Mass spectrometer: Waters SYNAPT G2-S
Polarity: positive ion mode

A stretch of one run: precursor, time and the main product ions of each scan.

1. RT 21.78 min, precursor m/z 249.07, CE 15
m/z,Height
249.07,0.524
213.87,0.317
194.97,0.254
193.04,0.286
192.12,0.349
181.14,0.222
172.07,0.286
153.60,0.317
149.10,0.302
144.06,1.000
138.95,0.476
113.07,0.397
73.16,0.619
52.78,0.277
50.03,0.460

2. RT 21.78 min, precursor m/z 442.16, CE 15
m/z,Height
431.85,0.070
427.11,0.061
426.19,0.080
399.85,0.102
367.20,0.097
356.85,0.048
347.79,0.048
317.74,0.075
314.15,0.048
310.08,0.094
301.03,0.051
286.99,0.053
261.48,0.114
261.08,0.041
260.98,0.138
233.08,0.065
215.00,0.094
196.03,0.041
193.02,0.087
177.05,0.063
165.09,0.044
161.04,0.126
159.98,0.063
159.39,0.162
159.04,1.000
140.11,0.053
136.01,0.068
135.01,0.150
131.03,0.070
131.01,0.048
121.33,0.041
121.24,0.036
116.99,0.036
113.17,0.039
105.00,0.041
78.99,0.372

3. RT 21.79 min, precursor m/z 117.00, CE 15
m/z,Height
112.84,0.374
112.12,0.646
110.89,0.273
108.02,0.311
107.62,0.737
106.03,0.344
102.95,0.414
101.24,0.424
97.94,0.273
96.78,0.545
92.30,0.596
91.72,0.939
88.89,0.260
86.97,0.485
85.17,1.000
84.98,0.313
83.04,0.414
81.96,0.281
80.25,0.737
79.90,0.230
75.88,0.323
70.31,0.495
70.18,0.788
66.89,0.445
66.85,0.677
64.97,0.404
64.84,0.869
64.02,0.525
63.44,0.715
62.90,0.596
62.03,0.311
60.57,0.515
59.45,0.899
57.05,0.697
54.68,0.515
53.78,0.413

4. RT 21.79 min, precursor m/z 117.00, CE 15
m/z,Height
103.29,0.420
93.81,0.418
90.86,0.352
86.06,0.814
76.98,0.667
70.78,0.360
61.82,1.000
53.27,0.315

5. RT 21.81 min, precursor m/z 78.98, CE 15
m/z,Height
79.30,0.512
77.37,0.293
73.22,0.609
72.80,0.910
68.91,0.187
67.03,0.447
65.13,0.552
65.01,0.398
64.01,0.455
62.41,1.000
61.83,0.325
61.58,0.325
60.93,0.268
60.08,0.390
59.90,0.122
57.99,0.301
55.74,0.479
54.65,0.260
54.10,0.293
53.96,0.291
53.84,0.252
53.16,0.341
51.37,0.390
51.02,0.179

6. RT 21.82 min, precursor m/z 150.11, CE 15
m/z,Height
150.11,0.374
134.22,0.187
132.10,0.187
130.56,0.206
126.10,0.533
108.08,0.318
87.75,0.206
75.58,0.222
70.03,0.206
62.44,1.000
53.98,0.196
53.92,0.212

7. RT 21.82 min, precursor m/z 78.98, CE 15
m/z,Height
65.49,1.000

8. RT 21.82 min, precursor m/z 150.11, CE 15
m/z,Height
127.53,0.248
125.09,0.121
111.03,0.133
110.06,0.102
94.24,0.096
75.04,1.000
51.79,0.764

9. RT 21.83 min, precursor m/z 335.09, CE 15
m/z,Height
304.98,0.092
262.05,0.243
261.05,0.672
228.72,0.129
220.99,0.165
220.01,0.141
219.01,0.634
202.98,0.291
201.00,0.440
195.97,0.070
194.97,0.092
190.98,0.234
189.00,0.091
180.99,0.087
166.96,0.071
164.96,0.323
162.98,0.206
159.04,0.119
156.96,0.287
156.95,0.069
148.97,0.090
146.95,0.112
140.97,0.092
140.94,0.116
139.95,0.162
138.95,1.000
138.50,0.093
122.95,0.306
117.00,0.075
116.15,0.075
106.96,0.123
104.94,0.077
81.07,0.090
78.98,0.072
65.66,0.170
63.90,0.074

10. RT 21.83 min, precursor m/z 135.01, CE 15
m/z,Height
96.49,0.911
78.98,0.928
73.76,1.000
70.04,0.268
66.83,0.589
57.39,0.393

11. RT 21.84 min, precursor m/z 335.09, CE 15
m/z,Height
335.08,0.073
262.05,0.133
261.05,0.588
220.98,0.074
220.00,0.132
219.01,0.763
202.97,0.067
201.00,0.272
194.97,0.124
191.98,0.055
190.98,0.312
182.99,0.069
178.98,0.054
177.00,0.064
174.98,0.083
166.97,0.063
166.94,0.062
164.96,0.262
164.96,0.064
162.98,0.392
159.04,0.288
156.96,0.370
148.97,0.125
146.99,0.068
140.97,0.135
140.94,0.119
139.95,0.143
138.95,1.000
131.01,0.087
123.03,0.058
122.95,0.392
117.00,0.091
105.94,0.072
81.07,0.073
79.05,0.102
78.98,0.114

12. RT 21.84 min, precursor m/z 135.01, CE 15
m/z,Height
121.04,0.379
117.00,0.333
78.99,0.264
62.99,0.448
61.29,1.000
53.21,0.322

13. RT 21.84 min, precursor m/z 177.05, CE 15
m/z,Height
160.04,0.109
159.49,0.127
159.05,0.091
152.11,0.267
150.11,0.158
149.66,0.115
149.02,0.115
147.04,0.101
135.01,0.165
135.00,0.142
133.05,0.097
131.01,0.091
129.04,0.249
123.01,0.406
119.99,0.170
118.00,0.187
113.04,0.115
113.01,0.162
111.02,0.121
110.99,0.188
105.00,0.146
103.02,0.248
93.00,0.296
89.00,0.297
83.44,0.120
80.98,0.249
78.98,1.000
77.01,0.188
76.09,0.146
71.05,0.109
62.99,0.507

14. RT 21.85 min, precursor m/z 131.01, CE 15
m/z,Height
125.16,0.482
124.00,0.205
122.61,0.500
118.95,0.196
113.34,0.419
108.91,0.322
105.85,0.303
103.34,0.562
102.00,0.205
101.90,0.259
101.02,0.214
98.77,0.527
97.90,0.268
90.97,0.214
90.95,0.214
90.21,0.464
89.07,0.214
87.27,0.482
85.01,0.348
81.42,0.607
81.00,0.375
80.98,0.286
78.33,0.402
77.93,0.241
77.04,0.696
76.79,0.857
75.85,0.455
75.01,1.000
72.64,0.547
70.98,0.203
60.85,0.509
57.83,0.491
55.31,0.428
54.48,0.482
53.89,0.250
51.14,0.393

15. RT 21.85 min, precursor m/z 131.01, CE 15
m/z,Height
105.00,0.055
102.37,0.138
91.72,0.131
88.75,0.049
87.10,0.062
86.94,0.068
79.27,0.046
78.98,0.046
71.77,0.085
61.71,0.669
61.32,0.410
60.84,0.285
56.88,0.089
55.07,1.000

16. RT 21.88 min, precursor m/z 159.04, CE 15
m/z,Height
159.04,0.310
153.51,0.416
152.50,0.487
145.37,0.495
145.18,0.416
144.28,0.495
138.33,0.504
133.08,0.363
129.99,0.292
129.04,0.292
123.82,0.593
121.10,0.504
117.00,0.671
115.02,0.301
108.02,0.274
104.02,0.283
100.62,1.000
100.00,0.372
87.97,0.319
87.50,0.575
78.33,0.416
76.90,0.398
76.44,0.628
75.75,0.611
71.98,0.478
70.21,0.566
70.07,0.317
69.97,0.308
62.99,0.466
61.10,0.407
60.42,0.814
54.05,0.540
54.02,0.495
53.01,0.319
52.86,0.416
51.81,0.646

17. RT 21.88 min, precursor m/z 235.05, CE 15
m/z,Height
235.06,1.000
235.05,0.470
225.92,0.162
225.26,0.171
223.46,0.189
208.11,0.234
198.18,0.126
198.00,0.144
194.97,0.360
192.12,0.225
192.11,0.477
191.98,0.351
176.96,0.198
173.83,0.216
166.94,0.179
164.30,0.144
159.05,0.396
152.46,0.180
152.12,0.189
149.36,0.153
142.65,0.135
139.38,0.369
138.95,0.170
138.95,0.253
138.11,0.225
136.08,0.233
131.01,0.189
122.96,0.306
120.94,0.342
113.96,0.432
113.95,0.621
111.09,0.539
110.13,0.135
107.96,0.135
106.07,0.171
73.00,0.648

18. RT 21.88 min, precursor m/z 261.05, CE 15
m/z,Height
219.01,0.430
218.07,0.193
209.04,0.211
190.98,0.175
182.99,0.167
178.03,0.167
176.07,0.202
168.02,0.167
165.98,0.167
164.96,0.175
162.98,1.000
148.08,0.140
146.99,0.324
136.97,0.360
122.95,0.675
114.88,0.202
114.00,0.184
98.06,0.175
78.60,0.649

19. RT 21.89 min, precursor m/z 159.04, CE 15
m/z,Height
159.05,0.176
159.05,0.223
147.04,0.258
142.03,0.234
133.01,0.328
131.05,0.562
131.01,0.176
129.04,0.176
120.01,0.244
117.00,0.293
115.02,0.340
104.02,0.176
89.00,0.253
84.78,0.375
78.98,1.000
77.04,0.269

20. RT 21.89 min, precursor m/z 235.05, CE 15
m/z,Height
235.15,0.238
235.06,0.325
235.05,0.467
198.98,0.238
194.97,0.460
166.56,0.254
164.96,0.222
163.21,0.539
162.12,0.333
156.96,1.000
138.95,0.222
137.28,0.222
131.01,0.365
125.07,0.238
113.95,0.317
84.79,0.524
81.07,0.284
72.72,0.317
67.75,0.635
53.46,0.286

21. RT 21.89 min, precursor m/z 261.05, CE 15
m/z,Height
248.41,0.374
243.96,0.267
231.19,0.374
219.27,0.360
219.00,0.200
200.30,0.334
189.14,0.387
184.03,0.222
182.99,0.534
176.96,0.387
174.98,0.708
172.97,0.307
163.98,0.187
160.00,0.267
156.02,0.240
150.97,0.307
146.95,1.000
143.17,0.187
138.95,0.294
130.54,0.467
129.80,0.214
122.95,0.521
107.01,0.387
106.96,0.214
104.94,0.227
56.79,0.627

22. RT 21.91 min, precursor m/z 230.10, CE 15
m/z,Height
221.08,0.422
217.37,0.365
216.29,0.705
208.76,0.271
189.42,0.340
179.70,0.371
176.77,0.415
161.94,0.327
155.05,0.239
149.01,0.371
143.92,0.226
141.18,0.302
130.80,0.497
129.04,0.466
124.95,0.252
123.85,0.264
115.88,0.428
114.86,0.434
107.56,0.365
106.85,0.371
106.81,1.000
102.03,0.302
95.06,0.271
91.72,0.396
85.31,0.584
81.06,0.289
73.92,0.314
71.51,0.333
71.06,0.422
69.18,0.547
68.68,0.440
65.07,0.472
61.21,0.459
60.48,0.377
60.04,0.232
58.27,0.459

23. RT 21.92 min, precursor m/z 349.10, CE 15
m/z,Height
337.88,0.073
300.46,0.104
298.06,0.113
279.41,0.073
263.05,0.158
261.06,0.473
221.01,0.279
219.01,1.000
215.01,0.087
214.29,0.090
211.37,0.087
201.00,0.175
191.98,0.259
189.00,0.099
183.99,0.110
182.99,0.135
170.99,0.130
164.96,0.398
163.99,0.096
162.98,0.778
159.04,0.124
156.96,0.312
156.96,0.116
149.77,0.084
146.99,0.110
139.95,0.115
139.23,0.096
138.95,0.913
138.69,0.124
136.97,0.135
123.15,0.084
122.95,0.273
117.95,0.073
104.94,0.084
89.15,0.090
79.05,0.121

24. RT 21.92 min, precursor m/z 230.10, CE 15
m/z,Height
230.18,0.173
213.15,0.179
196.43,0.099
187.95,0.105
168.02,0.241
159.18,0.321
159.05,0.164
159.04,0.245
158.98,0.093
151.02,0.210
149.84,0.130
149.02,0.284
147.08,0.117
140.08,0.117
132.99,0.235
118.06,0.235
108.05,0.111
104.02,0.216
101.01,0.142
78.98,0.117
76.97,0.179
66.96,0.105
61.47,1.000

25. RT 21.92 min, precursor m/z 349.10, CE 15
m/z,Height
339.72,0.175
304.19,0.146
290.05,0.181
263.16,0.146
263.05,0.304
262.06,0.146
262.05,0.140
261.05,1.000
261.05,0.612
246.18,0.164
220.99,0.280
220.08,0.140
220.01,0.362
219.01,0.864
209.24,0.204
208.11,0.146
206.03,0.339
201.00,0.917
190.98,0.286
189.00,0.502
182.99,0.158
181.99,0.216
174.98,0.403
165.96,0.169
164.96,0.648
162.99,0.383
162.98,1.000
154.96,0.152
148.98,0.240
140.96,0.409
138.95,0.952
123.23,0.169
122.95,0.835
104.95,0.345
102.51,0.222
78.98,0.140

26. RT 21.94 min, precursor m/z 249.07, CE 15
m/z,Height
233.05,0.928
231.05,0.590
213.03,0.554
211.00,0.434
187.08,0.446
183.26,0.892
178.75,0.554
173.81,0.410
170.58,0.711
166.46,0.639
166.09,1.000
152.12,0.434
145.73,0.626
141.87,0.494
138.95,0.422
138.79,0.626
118.99,0.434
116.93,0.506
111.11,0.398
107.05,0.385
103.79,0.723
100.19,0.494
99.74,0.494
89.89,0.639
88.56,0.578
87.49,0.771
86.32,0.723
80.09,0.506
73.95,0.819
73.23,0.552
68.16,0.590
68.01,0.650
67.02,0.395
60.92,0.892
56.20,0.554
54.25,0.687

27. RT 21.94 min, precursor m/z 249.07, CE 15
m/z,Height
249.12,0.491
249.07,0.667
238.89,1.000
234.99,0.254
223.19,0.635
213.14,0.238
201.30,0.238
194.97,0.314
186.38,0.476
185.93,0.349
180.83,0.317
157.00,0.317
156.96,0.968
153.12,0.270
138.95,0.778
137.07,0.365
93.28,0.968
84.07,0.317
76.64,0.248
75.60,0.299

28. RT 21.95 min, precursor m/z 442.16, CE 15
m/z,Height
416.30,0.299
412.83,0.348
405.11,0.269
396.69,0.233
393.83,0.291
391.04,0.379
389.28,0.801
369.83,0.326
341.78,0.238
321.74,0.286
314.72,0.361
307.05,0.330
306.37,0.269
299.94,0.264
289.71,0.401
266.32,0.335
258.82,0.264
241.10,0.339
234.49,0.255
230.60,0.308
202.79,0.233
178.59,0.286
177.05,0.392
159.04,1.000
139.02,0.322
129.80,0.277
122.54,0.233
120.81,0.251
92.59,0.264
82.47,0.317
78.63,0.374
73.36,0.269
63.57,0.264
63.16,0.317
59.41,0.225
53.90,0.317

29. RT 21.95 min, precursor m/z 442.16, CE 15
m/z,Height
442.24,0.109
432.05,0.568
430.38,0.052
425.24,0.050
391.04,0.104
374.81,0.067
374.27,0.059
373.32,0.088
373.02,0.045
366.56,0.059
359.71,0.150
289.40,0.057
269.14,0.090
263.24,0.145
263.19,0.090
261.14,0.088
260.98,0.093
253.12,0.076
245.13,0.045
233.01,0.090
228.38,0.043
216.47,0.088
206.50,0.045
181.25,0.104
170.66,0.081
164.05,0.055
161.04,0.090
159.04,1.000
148.04,0.100
133.03,0.069
131.01,0.052
120.54,0.067
117.00,0.045
92.63,0.135
76.10,0.071
72.36,0.073

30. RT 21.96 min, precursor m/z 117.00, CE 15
m/z,Height
115.15,0.299
113.68,1.000
113.16,0.598
111.98,0.258
105.83,0.412
105.11,0.392
100.60,0.422
100.43,0.392
99.86,0.247
99.06,0.309
98.32,0.412
94.85,0.443
92.98,0.306
91.55,0.484
90.71,0.380
90.03,0.371
90.00,0.217
88.90,0.258
87.10,0.213
83.65,0.484
80.32,0.392
79.99,0.361
78.93,0.206
65.93,0.286
65.92,0.227
58.96,0.526
58.73,0.464
57.19,0.422
56.06,0.217
54.08,0.340
54.02,0.263
53.63,0.381
52.93,0.299
52.50,0.380
52.20,0.495
50.02,0.340

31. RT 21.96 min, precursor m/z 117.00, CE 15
m/z,Height
116.71,0.078
81.86,0.222
71.01,0.078
57.02,1.000
56.20,0.133

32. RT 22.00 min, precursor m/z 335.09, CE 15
m/z,Height
262.05,0.140
261.06,0.122
261.05,0.402
258.20,0.077
220.01,0.072
219.92,0.168
219.01,0.461
202.98,0.123
201.00,0.222
194.98,0.080
194.97,0.161
193.76,0.089
190.98,0.110
190.97,0.149
189.61,0.094
189.19,0.070
177.00,0.087
166.94,0.074
165.96,0.080
164.96,0.300
162.98,0.301
160.97,0.067
159.04,0.302
156.96,0.367
140.96,0.173
139.95,0.149
138.95,1.000
131.53,0.067
123.33,0.082
122.96,0.576
117.00,0.101
107.16,0.069
77.77,0.079
74.60,0.073
60.35,0.069
58.87,0.077

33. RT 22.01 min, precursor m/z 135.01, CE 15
m/z,Height
124.73,0.826
116.64,1.000
77.94,0.652
60.95,0.608

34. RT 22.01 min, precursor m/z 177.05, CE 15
m/z,Height
159.04,1.000
153.06,0.214
152.05,0.229
147.05,0.457
146.07,0.357
141.03,0.300
139.73,0.271
137.97,0.943
131.01,0.755
129.03,0.628
127.02,0.514
119.01,0.386
118.00,0.240
118.00,0.229
113.00,0.400
106.00,0.343
105.02,0.243
105.00,0.420
105.00,0.208
103.02,0.200
102.01,0.411
101.00,0.371
99.03,0.214
98.97,0.300
96.99,0.329
87.03,0.257
86.99,0.300
80.98,0.371
78.99,0.124
78.98,0.533
75.03,0.255
68.36,0.200
62.99,0.357
61.01,0.336

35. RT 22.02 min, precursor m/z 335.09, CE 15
m/z,Height
263.05,0.045
262.06,0.112
261.05,0.214
221.99,0.045
220.99,0.044
220.01,0.097
219.01,0.386
203.98,0.048
202.00,0.058
201.00,0.164
194.97,0.060
190.98,0.215
189.00,0.056
178.98,0.070
176.96,0.134
174.98,0.049
164.96,0.224
162.98,0.271
160.97,0.064
159.05,0.086
159.04,0.054
156.96,0.296
146.95,0.055
140.96,0.133
140.95,0.103
139.95,0.141
138.95,1.000
136.97,0.068
124.95,0.112
122.95,0.233
118.99,0.045
117.00,0.072
104.94,0.055
79.05,0.059
78.98,0.126
70.96,0.047

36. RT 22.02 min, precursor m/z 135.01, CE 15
m/z,Height
135.01,0.333
129.37,1.000
116.93,0.233
107.07,0.517
106.00,0.250

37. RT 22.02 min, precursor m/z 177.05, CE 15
m/z,Height
161.56,0.320
159.22,0.357
159.04,0.887
147.04,0.283
144.02,0.234
142.03,0.431
141.03,0.234
137.00,0.172
135.01,0.456
132.02,0.185
131.02,0.256
131.01,1.000
129.03,0.579
128.58,0.234
123.02,0.209
121.07,0.185
118.04,0.234
117.00,0.727
113.00,0.985
105.00,0.333
103.02,0.619
100.20,0.317
87.02,0.271
86.07,0.320
78.98,0.776
62.99,0.283

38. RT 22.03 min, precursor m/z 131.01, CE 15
m/z,Height
131.15,0.218
124.13,0.397
123.34,0.462
121.89,0.179
119.05,0.358
116.95,0.680
114.05,0.436
113.00,0.615
106.74,0.539
105.01,0.333
104.86,0.436
103.89,0.551
100.74,0.628
100.71,0.513
99.04,0.295
99.02,0.179
98.95,0.244
92.90,0.295
91.44,0.564
89.08,0.252
85.80,0.756
82.79,0.756
78.59,0.615
74.65,0.639
73.26,0.718
71.77,0.859
66.98,0.295
66.93,0.462
63.63,0.614
58.28,0.807
58.11,0.526
58.06,0.256
51.67,1.000
50.74,0.487

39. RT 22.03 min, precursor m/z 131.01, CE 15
m/z,Height
118.04,0.378
67.13,0.537
59.91,1.000

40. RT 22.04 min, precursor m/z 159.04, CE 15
m/z,Height
159.04,0.747
150.42,0.605
148.32,0.716
137.42,0.716
131.56,0.605
131.05,0.617
127.05,0.543
122.00,0.815
120.05,0.581
119.99,0.457
119.23,0.938
117.16,0.457
117.00,0.679
116.84,0.666
113.00,0.938
110.31,1.000
103.89,0.519
97.67,0.519
95.65,0.741
94.03,0.581
90.05,0.432
87.02,0.445
85.85,0.543
85.56,0.654
85.01,0.877
83.12,0.491
79.05,0.445
77.34,0.593
74.41,0.505
72.58,0.901
71.01,0.667
64.98,0.556
60.53,0.494
60.22,0.716
58.95,0.457
53.33,0.593
